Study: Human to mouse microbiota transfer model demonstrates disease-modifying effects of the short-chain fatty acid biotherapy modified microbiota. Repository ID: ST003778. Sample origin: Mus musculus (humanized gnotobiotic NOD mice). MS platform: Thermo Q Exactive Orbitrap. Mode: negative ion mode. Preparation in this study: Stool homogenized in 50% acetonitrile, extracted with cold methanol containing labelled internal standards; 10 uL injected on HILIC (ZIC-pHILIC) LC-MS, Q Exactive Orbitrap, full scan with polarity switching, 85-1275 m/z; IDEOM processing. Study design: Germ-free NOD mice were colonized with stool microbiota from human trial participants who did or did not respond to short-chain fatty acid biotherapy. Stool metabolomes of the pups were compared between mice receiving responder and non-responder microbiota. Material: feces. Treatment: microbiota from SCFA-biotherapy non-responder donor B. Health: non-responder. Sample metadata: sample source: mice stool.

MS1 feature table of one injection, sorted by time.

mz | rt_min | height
739.582 | 3.07 | 3.3e5
819.514 | 3.07 | 3.0e5
450.837 | 3.07 | 2.9e5
742.533 | 3.07 | 2.8e5
287.732 | 3.07 | 2.5e5
738.507 | 3.09 | 2.6e6
495.349 | 3.09 | 1.5e6
654.459 | 3.09 | 8.6e5
510.756 | 3.09 | 5.8e5
314.224 | 3.09 | 5.1e5
436.238 | 3.09 | 2.8e5
714.507 | 3.10 | 1.7e6
923.504 | 3.10 | 1.1e6
460.241 | 3.10 | 6.6e5
276.209 | 3.10 | 5.2e5
473.279 | 3.10 | 4.4e5
454.268 | 3.12 | 1.2e6
527.304 | 3.12 | 1.1e6
557.456 | 3.13 | 2.6e6
555.440 | 3.13 | 1.7e6
313.217 | 3.13 | 1.5e6
574.453 | 3.13 | 1.3e6
510.333 | 3.13 | 1.2e6
435.233 | 3.13 | 9.9e5
326.727 | 3.13 | 8.6e5
468.307 | 3.13 | 7.5e5
460.348 | 3.13 | 7.4e5
474.256 | 3.13 | 6.9e5
627.441 | 3.13 | 6.5e5
629.476 | 3.13 | 5.7e5
653.510 | 3.15 | 2.4e6
463.289 | 3.15 | 1.7e6
278.727 | 3.15 | 1.2e6
94.980 | 3.15 | 1.1e6
485.318 | 3.15 | 9.9e5
511.343 | 3.15 | 6.5e5
567.462 | 3.17 | 2.3e6
575.466 | 3.17 | 1.7e6
510.254 | 3.17 | 1.3e6
296.235 | 3.17 | 1.2e6
